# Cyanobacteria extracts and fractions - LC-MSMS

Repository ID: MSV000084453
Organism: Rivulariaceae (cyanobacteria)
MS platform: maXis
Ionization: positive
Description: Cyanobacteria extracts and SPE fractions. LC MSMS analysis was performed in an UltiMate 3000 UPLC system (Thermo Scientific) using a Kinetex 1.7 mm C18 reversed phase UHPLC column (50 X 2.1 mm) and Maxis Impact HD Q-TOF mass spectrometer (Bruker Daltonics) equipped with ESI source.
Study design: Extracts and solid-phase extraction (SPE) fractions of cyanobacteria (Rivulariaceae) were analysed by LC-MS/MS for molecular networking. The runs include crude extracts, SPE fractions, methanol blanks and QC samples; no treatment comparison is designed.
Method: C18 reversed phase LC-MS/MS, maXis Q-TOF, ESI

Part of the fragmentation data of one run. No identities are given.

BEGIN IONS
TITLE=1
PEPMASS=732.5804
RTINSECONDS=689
732.578 999
730.565 221
236.132 67
626.482 62
642.477 55
474.374 45
729.548 41
522.379 29
446.347 28
665.456 19
144.075 19
627.487 19
494.343 18
656.507 16
END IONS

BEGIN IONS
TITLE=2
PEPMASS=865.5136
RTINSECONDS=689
865.513 999
591.494 159
583.253 108
609.268 96
817.518 85
818.522 75
863.498 67
592.496 57
579.289 31
729.556 29
811.537 22
728.553 20
584.253 19
819.519 18
END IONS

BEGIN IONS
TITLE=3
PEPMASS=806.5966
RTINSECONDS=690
806.595 999
701.514 265
702.520 158
184.052 58
804.576 51
717.517 43
703.518 37
745.497 35
520.355 27
620.468 22
522.373 21
583.260 21
803.535 18
504.365 18
END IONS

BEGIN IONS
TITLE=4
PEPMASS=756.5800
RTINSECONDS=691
756.581 999
184.053 184
651.498 102
667.501 65
652.498 57
754.558 51
668.502 40
299.050 40
621.412 38
446.345 38
753.620 36
688.456 35
359.019 29
415.029 26
END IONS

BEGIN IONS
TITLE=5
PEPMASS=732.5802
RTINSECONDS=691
732.578 999
730.566 245
626.485 52
474.376 42
446.343 41
500.391 38
498.368 34
236.133 33
642.478 31
729.554 29
447.346 26
475.374 23
627.490 22
522.374 20
END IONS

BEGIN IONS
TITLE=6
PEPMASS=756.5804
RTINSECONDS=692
756.581 999
184.052 147
651.496 103
754.559 55
652.501 52
753.615 48
667.489 45
668.487 32
621.414 28
236.132 22
144.077 21
428.331 21
299.048 19
446.344 17
END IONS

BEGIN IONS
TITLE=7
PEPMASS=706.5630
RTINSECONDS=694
706.563 999
446.341 131
236.132 80
629.560 63
496.358 50
474.371 40
704.547 35
428.333 28
497.364 27
447.352 23
630.561 22
478.344 19
468.330 15
237.134 13
END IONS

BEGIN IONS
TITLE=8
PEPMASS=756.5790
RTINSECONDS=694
756.581 999
184.053 178
651.496 88
667.493 66
753.617 61
652.499 60
754.545 49
621.415 30
528.374 21
149.019 20
185.059 19
446.344 19
736.611 18
701.460 17
END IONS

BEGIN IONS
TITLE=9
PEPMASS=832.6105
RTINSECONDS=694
832.614 999
184.051 308
727.531 107
726.515 59
830.590 58
728.529 39
185.054 28
704.527 23
522.377 22
743.520 20
725.512 18
729.545 17
299.047 16
583.251 15
END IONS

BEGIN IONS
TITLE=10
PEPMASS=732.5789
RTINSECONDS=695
732.580 999
730.557 198
236.132 75
474.376 74
642.481 41
627.485 33
729.547 31
626.474 31
500.395 25
472.363 23
665.436 23
446.338 22
144.075 18
522.372 18
END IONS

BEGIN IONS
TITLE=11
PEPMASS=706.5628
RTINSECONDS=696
706.562 999
446.342 119
629.560 69
496.363 59
428.331 32
236.134 30
704.561 25
447.345 25
478.354 21
630.554 20
474.371 20
497.364 18
475.373 17
551.320 13
END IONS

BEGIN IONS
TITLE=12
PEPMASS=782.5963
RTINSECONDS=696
782.596 999
184.052 73
676.503 69
780.633 66
779.630 66
236.132 37
522.379 35
496.353 25
778.617 21
677.501 21
515.370 19
678.521 15
523.370 14
646.448 14
END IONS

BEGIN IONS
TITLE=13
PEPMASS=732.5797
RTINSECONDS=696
732.580 999
730.562 211
236.132 45
626.478 37
729.541 35
494.346 34
498.370 32
474.370 30
642.478 28
500.397 24
144.075 21
472.351 20
625.478 18
499.372 17
END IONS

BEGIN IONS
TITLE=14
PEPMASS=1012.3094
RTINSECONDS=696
355.060 999
237.062 641
371.092 447
429.081 380
299.049 377
356.060 354
359.018 301
445.114 198
357.060 181
430.084 164
372.092 146
238.062 143
284.995 141
341.007 128
END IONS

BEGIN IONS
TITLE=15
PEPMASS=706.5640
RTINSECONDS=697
706.564 999
446.341 114
629.559 73
236.132 67
496.360 39
468.327 28
478.351 26
474.375 26
627.584 24
447.344 23
630.558 22
617.476 20
704.549 16
428.332 12
END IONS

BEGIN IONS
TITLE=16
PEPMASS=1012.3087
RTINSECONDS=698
355.061 999
237.063 574
371.092 463
299.050 413
429.083 369
359.019 348
356.061 308
357.058 194
445.114 173
372.093 157
281.038 139
430.082 132
284.997 126
238.062 108
END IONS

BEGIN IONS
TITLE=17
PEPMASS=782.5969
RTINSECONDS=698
782.595 999
184.050 92
779.626 56
780.624 41
676.505 39
677.508 28
778.617 23
498.387 22
780.580 21
236.129 21
185.054 19
522.376 19
675.503 18
693.518 12
END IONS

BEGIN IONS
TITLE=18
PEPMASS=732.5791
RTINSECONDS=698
732.580 999
730.563 178
236.134 70
446.343 43
474.372 42
626.484 36
729.548 33
522.379 29
642.481 29
494.347 28
144.076 24
447.349 24
428.339 23
496.358 23
END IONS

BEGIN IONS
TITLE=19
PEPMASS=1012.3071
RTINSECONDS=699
355.061 999
237.062 688
429.082 441
371.092 423
359.019 412
299.049 390
356.062 358
357.058 185
372.093 156
445.115 156
430.083 154
281.038 133
300.051 133
238.064 126
END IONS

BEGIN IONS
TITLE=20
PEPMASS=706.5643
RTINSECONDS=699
706.563 999
446.345 92
236.131 53
629.560 51
496.361 33
478.353 31
447.350 30
474.379 29
627.579 26
704.550 22
497.365 21
617.467 18
428.331 16
635.442 11
END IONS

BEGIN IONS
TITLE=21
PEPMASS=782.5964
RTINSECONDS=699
782.596 999
184.053 94
779.625 65
676.507 44
780.620 27
522.378 26
778.623 21
236.131 20
520.361 19
677.503 17
500.394 17
498.382 16
185.056 15
675.485 13
END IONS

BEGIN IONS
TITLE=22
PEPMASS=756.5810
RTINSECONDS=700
756.580 999
184.052 170
667.493 65
651.490 61
754.562 55
652.498 46
753.603 41
446.342 37
546.381 27
236.132 17
668.498 17
498.380 16
359.019 16
621.420 15
END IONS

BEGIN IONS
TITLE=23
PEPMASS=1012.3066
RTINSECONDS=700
355.060 999
237.063 668
429.082 425
371.092 399
359.019 392
299.049 337
356.062 312
357.059 212
372.093 177
430.084 175
284.995 168
445.116 144
238.063 120
223.047 115
END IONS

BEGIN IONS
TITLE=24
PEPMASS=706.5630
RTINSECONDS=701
706.562 999
446.342 88
236.133 66
629.559 51
496.359 47
474.376 29
468.328 26
704.551 23
478.349 21
627.572 20
447.344 20
551.326 19
635.447 18
144.075 18
END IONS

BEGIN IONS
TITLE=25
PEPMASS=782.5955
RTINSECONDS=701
782.597 999
779.629 70
184.053 67
676.504 47
520.360 35
522.375 33
780.595 20
496.357 20
780.563 19
675.505 17
236.130 17
762.637 17
500.391 15
677.511 14
END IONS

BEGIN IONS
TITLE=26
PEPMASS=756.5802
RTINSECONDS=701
756.581 999
667.493 84
184.051 74
651.496 70
652.506 53
753.612 41
754.564 36
668.496 31
754.616 24
446.347 17
696.483 17
428.330 16
496.358 16
621.422 14
END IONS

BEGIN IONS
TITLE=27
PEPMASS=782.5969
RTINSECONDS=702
782.597 999
184.052 80
779.628 53
676.499 52
677.513 35
520.360 34
522.383 24
496.358 22
780.580 22
236.128 19
778.623 18
780.620 18
762.627 16
693.506 15
END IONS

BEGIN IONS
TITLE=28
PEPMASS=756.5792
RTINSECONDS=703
756.582 999
184.053 127
651.499 100
667.494 58
652.506 55
754.562 54
753.604 46
621.412 34
688.455 32
668.510 23
446.341 19
236.133 19
428.340 18
546.376 17
END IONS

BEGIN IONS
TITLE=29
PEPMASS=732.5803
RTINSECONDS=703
732.581 999
730.565 186
642.483 54
474.376 49
236.133 46
446.343 45
626.485 42
729.536 36
468.326 27
494.348 25
627.488 22
475.382 20
496.358 19
498.381 19
END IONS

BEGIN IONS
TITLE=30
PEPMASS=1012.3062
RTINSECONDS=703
355.062 999
429.083 610
237.062 607
299.049 469
356.064 457
371.093 439
359.018 248
357.062 242
284.996 154
445.115 141
372.093 137
239.070 137
225.029 133
223.048 129
END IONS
